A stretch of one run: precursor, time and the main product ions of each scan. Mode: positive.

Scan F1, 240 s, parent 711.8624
130.0484 188
136.0733 286
147.1091 269
155.0809 244
171.1119 168
175.1193 190
185.1661 527
201.1209 177
213.1608 428
215.1374 499
226.1217 172
226.1626 196
229.1212 259
229.1535 999
230.1556 168
231.1139 355
260.0896 195
272.1316 262
284.1198 172
328.1868 193
330.1585 386
339.1999 195
352.2150 188
366.1108 182
387.1831 165
416.2006 175
433.1615 192
444.1841 185
485.2474 195
495.2616 190
500.2704 276
519.1866 180
540.8088 221
586.8166 180
603.2672 170
666.3178 178

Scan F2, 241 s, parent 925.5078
138.0527 65
141.0621 56
183.1473 68
201.1253 61
212.1028 301
213.1136 57
214.1209 76
243.1080 165
260.1600 93
314.1744 63
325.1498 90
325.1839 227
326.1529 54
326.1897 80
342.1756 83
410.2549 69
437.2534 62
438.2293 118
438.2613 85
453.2477 56
454.2287 215
455.2583 112
471.2555 999
472.2619 210
552.3105 65
569.3082 69
584.3346 163
585.3399 85
649.3328 82
762.4104 80
779.4439 104
780.4484 77
907.4773 71
922.0391 92
923.0013 89
925.5084 449

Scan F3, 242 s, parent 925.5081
147.0770 110
168.0686 125
186.0840 115
187.1082 133
195.0772 88
212.1024 301
228.1407 112
242.1454 86
243.1058 86
260.1583 257
268.1644 92
297.1558 169
314.1757 85
325.1529 157
325.1875 350
342.1801 117
426.1859 90
433.2072 106
438.2532 99
455.2680 94
471.2557 999
472.2498 220
512.2915 120
542.2474 98
577.2615 80
585.3444 90
607.2399 106
675.3099 80
763.4044 80
779.4379 164
889.3199 96
907.4954 108
908.5042 131
909.4962 126
923.4359 105
925.5089 608

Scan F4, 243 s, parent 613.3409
118.0844 337
120.0825 181
129.1027 526
155.0825 266
167.0782 197
172.1076 230
189.0843 183
189.1245 686
199.1068 198
200.1031 248
200.1369 336
212.1021 525
213.0849 226
215.1373 294
228.1372 210
229.1185 226
242.1479 345
242.1839 188
243.1348 271
280.1650 348
299.1717 560
300.1593 234
325.1861 281
327.1331 387
371.2271 406
432.7453 181
440.2127 174
442.2978 285
455.2535 308
457.2337 169
470.2967 313
510.7713 191
567.3087 170
585.3220 999
586.3224 368
611.2858 175

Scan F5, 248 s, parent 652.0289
101.0701 515
110.0721 320
120.0794 340
129.1030 935
130.0861 369
136.0736 740
143.1149 288
147.1114 450
157.0943 292
187.1053 414
197.1253 327
201.1219 327
212.1022 386
227.1768 299
229.1164 288
229.1502 393
230.1123 337
243.1340 423
268.1662 301
270.1799 322
278.1110 371
278.1500 320
279.1513 297
285.1542 324
315.1276 329
327.1297 999
346.2412 314
357.1737 324
393.2290 331
393.7327 337
412.2203 305
440.2178 310
483.2548 314
511.2478 444
519.2501 292
575.8197 427

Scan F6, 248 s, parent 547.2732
110.0704 410
120.0798 999
121.0820 207
126.0496 222
129.1032 665
136.0714 275
147.1106 460
152.0380 215
157.0984 253
161.0697 224
169.0613 337
171.1079 317
173.0936 253
173.1271 277
183.1474 224
185.0896 647
186.0860 394
187.1424 794
199.1104 262
201.0866 236
201.1224 361
211.1459 218
215.1388 350
217.0783 211
219.0760 330
220.0869 246
227.1001 220
243.1329 253
245.1297 304
247.1111 537
263.1357 282
266.1526 220
287.1450 282
304.1753 246
325.1359 220
413.1629 350

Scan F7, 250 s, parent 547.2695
110.0715 402
112.0883 231
120.0789 999
129.1013 402
136.0761 393
138.0878 328
141.1009 368
142.1184 257
155.0795 242
157.1331 242
159.0895 362
169.1322 252
171.1143 236
173.1275 532
183.1480 231
187.0667 242
187.1055 278
197.1235 286
201.1214 625
203.1312 238
216.1010 238
217.1281 240
226.1545 360
227.0975 254
229.1488 238
237.1267 231
246.1343 364
247.1103 238
251.1521 328
282.1832 278
285.1520 315
298.1413 288
306.1707 242
429.2207 231
471.2005 324
501.7230 311

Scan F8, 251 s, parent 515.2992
110.0692 255
120.0812 348
143.1180 685
156.0764 332
171.0735 287
171.1127 673
173.1276 285
175.1176 408
183.1096 273
185.0898 246
185.1290 270
185.1637 624
195.0886 260
201.1214 494
207.1094 265
213.0830 574
214.1209 263
215.1378 685
217.0833 290
218.0953 287
225.1251 289
242.1460 241
243.1344 299
245.0745 331
246.0900 267
255.1447 999
259.1530 275
269.1670 258
272.1690 462
285.1582 533
326.1703 283
331.1511 243
352.1907 258
397.2056 268
427.1798 326
460.2816 351

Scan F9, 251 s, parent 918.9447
175.1194 177
186.0867 624
186.1215 380
201.1226 171
213.0857 198
214.1174 198
268.1747 161
272.1274 177
283.1072 236
300.1304 999
337.1462 267
344.8817 290
354.1700 364
361.1798 394
364.1789 166
371.2039 393
372.1901 172
373.2056 204
382.1628 345
399.1974 798
400.1971 203
414.2336 174
424.2103 196
467.2487 225
486.2150 166
512.2836 318
513.2792 196
542.2571 207
571.3138 163
592.3205 161
599.3099 329
628.3388 700
629.3333 262
897.4232 163
909.9464 201
918.9445 318

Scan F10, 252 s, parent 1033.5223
185.0905 116
243.1340 141
251.1035 198
268.1237 91
308.1540 94
314.1727 137
326.1715 147
339.2083 108
397.2110 447
415.2192 352
416.2164 161
435.1896 999
436.1952 290
441.2285 106
454.2621 106
468.2431 121
470.2883 123
486.2549 364
487.2576 149
500.3025 95
506.2297 340
507.2295 168
510.2867 121
528.3010 479
529.2999 112
554.3183 99
571.3394 94
581.3273 378
582.3292 91
599.3369 905
600.3423 215
619.2960 141
884.4761 102
1030.5638 109
1031.5527 115
1033.5151 576

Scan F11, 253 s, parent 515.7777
110.0700 516
120.0783 318
129.0999 326
143.0815 304
143.1157 736
145.0951 322
155.0767 284
155.1253 322
156.0769 560
159.0896 467
167.0818 406
171.1125 662
173.1293 492
175.1214 421
183.1120 295
185.0895 284
185.1624 324
187.1440 489
197.1280 331
199.1094 404
201.1220 558
213.0857 415
214.0918 293
214.1176 688
215.1368 646
217.1304 443
218.0966 339
226.1148 298
241.0799 284
251.1056 384
255.1439 999
272.1710 639
285.1541 545
286.1683 556
308.1633 417
324.1360 315

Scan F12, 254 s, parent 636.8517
110.0690 105
120.0786 142
129.1011 187
159.0903 89
171.0758 103
173.1275 999
174.1283 108
183.1482 122
186.1236 256
201.1230 646
211.1452 105
212.1028 78
229.1174 323
231.0996 94
235.1029 105
242.1509 79
256.1211 81
259.0931 175
263.1432 124
283.1448 142
285.1967 90
300.1901 91
301.1519 138
302.1587 80
312.1507 106
340.1490 91
358.1581 179
400.2163 104
402.2690 90
429.2297 82
457.2225 103
459.2323 111
499.2932 153
500.2872 81
558.2783 117
616.3663 95

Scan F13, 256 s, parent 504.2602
110.0704 491
120.0786 448
122.0715 151
129.1024 716
132.1009 547
136.0742 192
155.0826 280
157.1347 155
167.0922 208
178.0619 431
187.1410 189
188.0699 146
195.0873 999
196.0906 170
197.1311 226
198.1203 166
201.0849 149
203.1379 246
213.0872 230
214.0950 162
215.1384 294
219.0769 216
226.1169 523
229.1206 178
229.1513 153
243.1344 168
244.1318 197
252.1089 174
290.1599 170
308.1717 337
344.1410 205
357.2140 170
366.1768 167
394.1729 146
423.1930 263
496.2444 189

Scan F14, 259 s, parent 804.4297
129.1019 150
136.0717 162
173.0934 143
186.0936 148
187.1445 151
199.1092 216
201.1235 166
215.1392 443
221.1129 155
229.1167 189
229.1545 205
243.1348 365
248.1552 164
314.2039 179
318.1727 143
329.1785 147
342.2028 511
358.1591 364
359.1685 181
364.1372 157
385.1675 151
444.1912 166
458.2325 159
471.2457 999
472.2484 341
509.2625 159
556.3267 300
584.3263 368
585.3329 157
644.0099 182
685.3672 150
686.3752 213
687.3690 141
769.8447 162
774.9389 143
779.4386 164

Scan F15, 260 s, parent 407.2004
103.0517 159
110.0731 401
111.0770 136
120.0796 999
121.0823 161
127.0926 129
129.1016 315
131.0877 133
132.0812 172
143.0800 166
147.1127 323
155.0792 418
159.0934 285
162.0895 161
181.0978 186
185.0952 156
201.1203 174
206.0148 133
217.1371 139
225.1055 129
229.0966 156
229.1169 134
239.1095 162
255.1387 234
263.1337 147
267.1211 172
276.1685 128
276.7632 139
294.1816 215
295.1865 190
302.1490 164
320.1604 147
351.2024 340
360.1959 151
383.6544 139
397.1102 144

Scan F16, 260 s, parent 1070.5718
294.1802 128
323.2105 106
330.1693 100
351.2100 124
410.2076 138
420.2261 97
458.1595 119
481.2569 97
491.2438 114
509.2740 281
510.2723 97
568.2943 137
578.3021 110
596.3091 134
597.3174 133
611.1304 104
680.3484 102
707.3311 151
713.1568 98
720.7131 97
725.3437 207
726.3587 181
727.3536 97
820.4344 98
838.4272 216
839.4260 200
855.4871 105
856.4797 106
881.7453 105
933.4994 119
951.5132 462
952.4965 205
952.5352 241
1052.5684 107
1068.4032 137
1070.5782 999

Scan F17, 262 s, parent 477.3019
102.0523 177
110.0717 261
120.0797 464
121.0842 172
129.0985 187
130.0814 303
139.0835 125
147.1125 143
155.0814 188
159.0909 187
173.1277 155
175.1155 172
183.1131 184
185.1656 190
194.0863 143
199.1797 642
200.1412 137
215.1375 258
218.1482 200
220.1494 117
223.1572 143
226.0652 119
227.1731 320
230.1169 148
243.1341 157
257.1467 177
263.1370 391
268.1695 169
284.1206 999
328.0932 127
357.1676 119
369.2060 170
370.2035 136
397.2021 182
440.2482 153
470.2082 123

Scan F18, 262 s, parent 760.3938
129.1017 467
147.0760 296
155.0807 355
159.0910 804
185.1641 386
187.1086 395
198.0911 337
211.1416 296
213.1599 290
215.1323 458
228.1284 330
240.1347 350
242.1477 965
245.0916 305
262.1176 712
269.1234 500
272.1232 314
285.1313 380
287.1341 517
329.1797 359
342.2019 287
343.1666 429
368.1918 492
372.2099 382
382.2180 433
386.2075 359
400.2189 707
401.2245 317
429.2468 357
471.2076 314
471.2965 570
499.2855 999
500.2913 364
685.3515 631
686.3591 334
760.3921 575

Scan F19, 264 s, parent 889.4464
138.0527 113
147.0755 106
187.0696 114
197.1283 135
215.1391 116
243.1328 273
245.0742 101
248.1249 119
256.1340 113
261.1417 120
272.1590 136
284.1381 149
300.1551 648
301.1502 149
346.1225 195
358.1634 175
383.1955 136
385.1847 117
385.2444 192
387.1828 110
413.2453 160
432.2192 96
459.2107 135
477.2137 144
496.2146 117
496.2702 141
498.2113 122
514.2862 166
531.2609 320
629.3145 206
647.3174 208
694.3184 109
730.3857 111
758.3489 214
759.3510 140
889.4454 999

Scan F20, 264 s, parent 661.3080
110.0701 999
120.0792 398
129.1004 439
143.1174 693
155.0787 612
169.0979 468
169.1345 599
171.1119 403
175.1217 309
183.1091 339
187.1427 450
197.1268 550
201.1232 363
212.1049 292
213.0929 325
213.1681 314
215.1384 894
225.1228 314
229.1525 403
231.1098 295
233.1644 723
242.1469 368
244.1327 341
254.1601 314
270.1778 303
277.1143 300
279.1327 320
302.1752 333
314.1753 298
400.1105 493
415.1790 303
419.2262 601
452.2254 300
502.1330 317
621.2938 292
658.3208 303

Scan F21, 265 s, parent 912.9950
129.1006 245
155.0819 118
200.1383 176
228.1334 119
228.1643 141
244.1236 134
250.1121 118
258.1451 112
278.1483 126
292.1346 136
315.1623 128
327.1311 445
360.1595 107
373.1396 111
395.2279 159
396.2261 120
412.2278 154
422.2066 119
440.2139 209
441.2131 112
444.2302 141
494.2852 167
500.2214 143
519.2749 113
529.2635 999
530.2585 235
531.2664 175
628.3318 111
657.3691 167
658.3622 152
675.3500 137
750.8239 130
803.4429 186
804.4423 144
805.4134 113
911.4302 223

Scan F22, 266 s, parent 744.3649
103.0550 181
120.0825 170
129.1029 297
143.0793 171
145.0611 187
155.0788 173
156.0766 189
186.1219 294
197.1294 195
212.1171 201
229.1538 180
243.1081 168
244.0976 198
247.1108 555
258.1043 208
260.0871 379
283.1748 999
284.1873 277
286.0997 514
313.1113 179
328.1531 199
331.1230 332
346.1417 288
374.1703 317
384.1491 297
402.1577 879
403.1726 199
418.1897 238
515.2458 218
516.2446 173
529.2797 651
530.2841 263
557.3198 168
592.2816 176
614.3076 229
742.3748 190

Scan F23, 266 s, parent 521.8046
110.0703 273
120.0788 896
121.0819 247
129.1008 360
130.0616 190
136.0783 189
143.1160 637
157.0985 216
159.0914 999
169.1300 213
171.1099 259
173.1284 213
175.0690 172
175.1168 181
183.1092 189
183.1475 184
185.0901 434
196.1439 175
197.1286 500
199.1835 178
201.1235 240
214.1548 232
217.0780 186
225.1302 214
227.0976 181
231.0955 536
245.1252 211
272.1647 177
280.1682 219
296.1697 198
298.1635 193
329.1998 243
369.2370 202
382.2327 175
428.2581 331
429.2487 256

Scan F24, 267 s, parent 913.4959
171.1117 65
203.1399 67
230.1109 62
245.1264 61
281.1218 66
327.1292 572
328.1352 75
384.2181 79
395.2245 71
398.2729 58
412.2141 189
417.1770 75
423.2164 55
436.2711 56
440.2155 239
441.2124 70
466.3047 55
494.2944 108
495.3049 76
511.2459 73
513.2667 62
529.2604 999
530.2646 453
540.7902 64
577.2949 65
585.3120 64
590.3319 56
628.3344 194
629.3311 96
648.8636 78
675.3578 98
692.3973 58
803.4392 198
804.4457 85
868.4521 79
913.5002 237

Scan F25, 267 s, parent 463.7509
102.0530 65
110.0692 131
111.0735 71
113.0405 75
119.0531 67
120.0797 999
121.0836 122
129.1005 254
130.0628 62
130.1042 107
136.0734 191
143.1151 104
156.1013 64
159.0894 112
173.1291 126
177.0275 73
186.1208 64
191.1150 165
207.1132 122
209.0927 75
212.0958 69
212.1152 66
219.1134 111
226.1164 164
233.1622 71
235.1085 175
244.1256 96
246.1811 102
254.1234 67
254.1540 77
288.1324 78
329.1538 67
351.1508 70
361.2068 95
371.6828 75
420.2001 63

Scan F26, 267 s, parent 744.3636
110.0688 207
120.0820 137
129.1006 261
143.1180 160
171.1100 128
185.1270 143
186.1196 280
188.1014 159
216.0957 141
244.0946 179
247.1094 471
260.0865 388
261.0832 184
270.1149 125
283.1758 999
284.1794 160
286.1058 130
313.1103 270
328.1875 217
329.1452 144
331.1249 167
340.2110 132
357.1442 199
374.1672 170
384.1521 240
399.1864 145
399.2213 149
400.2155 162
402.1609 598
403.1663 169
447.2126 140
515.2473 239
529.2785 581
530.2864 196
582.3219 132
628.3500 247

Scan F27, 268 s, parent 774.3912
120.0835 176
129.0991 284
136.0760 183
155.0788 419
157.1320 390
158.1340 185
181.0938 192
185.1273 678
201.0883 202
203.1060 176
213.0865 261
213.1590 190
215.1373 579
226.1145 310
227.1025 298
228.1333 218
229.1148 178
229.1560 256
242.1520 195
243.1335 218
367.2732 192
376.1690 194
473.1982 207
501.1796 539
520.2463 209
527.2168 194
567.7573 337
570.2975 178
572.2162 227
617.2841 188
625.7949 999
626.2952 343
626.8078 274
682.3290 258
768.3878 200
772.4270 312

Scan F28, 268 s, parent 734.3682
120.0780 243
129.1029 226
155.0787 289
156.0743 489
183.1492 302
187.1017 320
195.0762 467
199.1085 267
200.1405 281
211.1427 273
213.0886 465
226.1196 281
228.1319 345
235.1134 251
241.0840 249
242.1466 232
243.1383 359
257.1252 654
258.1132 277
284.1480 249
300.1972 371
309.1133 430
310.2115 228
327.1312 510
338.0889 265
345.1427 500
372.1477 636
415.2144 343
426.2008 241
471.2227 257
500.2304 237
505.2479 230
527.2910 251
644.0076 563
681.3510 999
682.3537 548

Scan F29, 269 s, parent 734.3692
129.1000 451
136.0738 412
156.0771 999
159.0975 290
183.1467 433
185.0908 426
197.1286 283
200.1384 545
203.1014 304
211.1049 389
212.1462 290
213.0888 320
217.0827 297
228.1342 460
239.1227 292
242.1490 350
253.1295 315
257.1221 297
283.0981 424
284.1657 281
309.1190 511
327.1267 414
328.1352 467
345.1364 479
355.1180 288
355.1448 274
357.1708 366
373.1497 276
412.2204 357
425.2402 313
471.2150 327
487.2634 414
526.2883 511
653.3443 276
681.3497 753
682.3504 504

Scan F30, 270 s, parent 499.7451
104.0510 113
110.0739 81
113.1088 54
120.0821 142
129.0636 60
129.1005 157
130.0828 81
136.0744 441
141.0998 156
143.1156 73
147.1121 113
156.0997 155
157.1000 53
171.0764 75
183.1102 80
184.0974 94
189.0860 91
201.1222 999
202.1261 80
211.1103 72
215.1409 101
217.0814 205
217.1367 72
229.1176 88
230.1173 56
231.0984 98
249.1610 53
251.1011 210
261.1179 69
277.1544 69
278.1526 154
279.0983 102
312.1535 59
343.1477 79
380.1433 123
493.2287 67

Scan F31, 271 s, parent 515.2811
110.0683 303
120.0821 538
126.0195 397
130.0844 290
143.1165 252
157.1045 237
161.1297 290
171.1123 563
173.1261 606
175.1181 312
181.1056 252
183.1110 235
185.1268 493
186.1199 316
187.1050 245
187.1448 337
199.1478 329
201.1232 683
208.0637 408
209.1331 299
211.1488 389
213.0851 365
213.1632 619
215.1371 572
226.1178 340
228.1426 318
229.1151 258
280.0873 267
284.1873 406
301.1909 237
319.2381 557
337.2523 999
395.1918 344
400.1580 265
462.2669 856
463.2669 361

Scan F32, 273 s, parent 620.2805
110.0716 51
120.0796 83
171.1097 68
191.1041 41
209.0947 46
219.1489 44
248.9219 49
269.9348 57
274.9279 46
288.9357 41
289.9433 64
290.9290 45
291.9390 60
311.9480 45
331.9535 119
333.9509 46
351.9623 126
353.9561 42
393.9696 248
394.9792 47
395.9662 47
413.9761 154
414.9809 42
415.9737 129
416.9581 62
455.9873 224
457.9888 62
475.9906 228
477.9882 402
478.9812 45
494.0072 41
540.0056 999
541.0095 153
558.0180 294
559.0184 47
571.3165 57

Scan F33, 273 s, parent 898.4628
136.0728 127
143.1174 205
171.1100 107
175.1084 113
203.1020 354
229.1537 999
230.1560 116
242.1126 630
243.1131 98
252.1128 114
260.1228 375
261.1288 133
270.1785 123
272.1568 98
284.1568 94
326.1923 95
334.1610 121
345.2112 534
351.1799 123
355.1889 105
359.1932 143
373.2072 423
374.2130 135
444.2809 99
452.2263 149
454.2657 166
472.2741 295
473.2697 134
585.3522 191
608.3295 111
734.8607 116
783.8971 161
855.3702 125
867.3868 122
889.4502 94
898.4625 125

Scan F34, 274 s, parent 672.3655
110.0708 338
129.1015 478
136.0744 330
145.0649 312
159.0873 283
169.1342 251
173.1272 770
174.1285 318
183.1128 247
183.1486 466
185.0917 382
186.0897 227
187.1056 235
197.1255 302
200.1358 237
201.1236 999
211.1438 561
213.0883 310
243.1353 265
255.1484 297
256.1461 257
258.1404 265
301.1603 324
327.1656 239
345.1756 279
385.2007 283
400.1498 229
419.2305 289
429.2601 255
483.2744 279
500.2830 438
500.7802 247
587.3188 277
615.3549 285
663.8692 322
672.3732 269

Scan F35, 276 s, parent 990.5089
120.0781 195
171.1108 127
217.1155 529
218.1190 121
219.1483 132
229.1161 185
247.1382 135
300.1498 126
318.1803 794
346.1620 129
362.1665 450
417.2468 199
418.2518 139
429.1980 184
447.2253 112
457.2184 131
475.2545 161
505.2338 111
528.2674 150
532.2753 340
546.2847 209
604.2979 123
617.3698 111
627.3344 190
627.3415 186
645.3567 521
646.3530 167
646.3701 158
675.3354 530
676.3334 337
746.4070 128
774.3984 999
775.4029 575
776.4070 184
988.4901 130
990.5105 397

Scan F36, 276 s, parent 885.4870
110.0765 187
145.0973 189
173.1260 164
181.0950 234
187.1034 151
197.1287 182
199.1062 190
201.1214 148
215.1398 150
229.1135 153
254.1515 153
280.1645 436
281.1612 170
298.1786 238
300.1823 186
327.1684 179
329.1829 156
342.2066 187
344.1376 154
367.2272 156
411.2603 157
429.2699 999
430.2717 461
457.2246 390
458.2309 156
459.2324 153
474.2388 176
570.2701 146
603.2910 151
622.0269 153
655.3138 209
675.8425 150
691.4744 151
736.3938 270
754.3911 176
885.4916 395

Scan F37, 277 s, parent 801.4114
136.0743 328
143.1176 449
171.1108 824
177.0405 322
181.0871 346
185.1676 690
197.1275 714
201.1210 360
213.1554 333
229.1176 365
235.1094 454
244.1685 309
258.1118 301
273.1614 290
284.1994 999
285.2007 365
328.1854 865
329.1888 599
361.2144 435
384.2633 309
429.1950 529
431.7040 309
475.2093 346
498.2944 435
506.2424 362
534.2173 303
566.2687 368
641.3408 338
644.3060 352
685.8288 290
740.4109 368
792.8958 295
798.3835 311
799.3586 427
799.4241 618
801.4133 494

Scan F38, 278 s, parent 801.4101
120.0845 260
143.1169 453
171.1130 662
187.1097 265
197.1260 323
199.1823 262
201.0882 308
213.0875 274
239.1773 260
252.1362 272
268.1662 262
284.1972 999
292.1217 299
303.1693 279
328.1888 691
361.2144 318
383.2643 368
399.2278 282
413.2413 327
430.2397 260
431.6956 272
441.2781 272
455.7092 260
457.2230 356
498.2907 390
501.2584 265
502.2523 392
512.3111 340
559.2551 258
611.3893 258
622.3301 315
627.3326 426
672.2776 262
791.8735 274
799.3561 277
799.3748 265

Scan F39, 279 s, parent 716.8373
110.0707 318
120.0789 163
127.0841 167
129.1017 219
142.0890 161
155.0782 157
157.1347 157
159.0902 253
169.0922 145
171.1130 259
173.1259 152
187.1066 999
197.1296 154
198.1264 150
201.1229 155
203.1181 170
213.1646 150
215.1028 549
215.1390 364
229.1214 151
229.1591 247
270.0971 154
283.1446 163
287.1508 146
299.1627 164
310.2039 152
339.1659 158
344.1439 348
345.1390 197
355.1613 155
368.1359 148
374.1657 173
401.1982 240
457.2513 161
504.2609 213
649.3076 191

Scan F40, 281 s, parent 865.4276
129.1027 160
157.1324 219
185.1270 329
201.1216 262
219.1122 199
229.1169 239
300.1553 999
301.1563 135
327.1720 167
334.1359 207
342.2017 219
344.1478 325
376.1890 237
402.2063 223
413.2397 301
415.1838 178
435.1870 165
447.2198 181
484.2660 148
491.2093 176
510.2560 134
518.2523 143
528.2605 490
529.2609 301
562.2474 430
563.2574 233
599.3065 139
633.2769 192
647.3363 238
657.3602 138
675.3316 280
676.3318 167
746.3731 185
747.3693 144
847.4172 198
865.4311 372

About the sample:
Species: Mus musculus
MS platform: maXis
Preparation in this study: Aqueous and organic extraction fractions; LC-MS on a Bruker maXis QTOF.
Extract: aqueous
Project: Mouse dataset
Keywords: Mouse
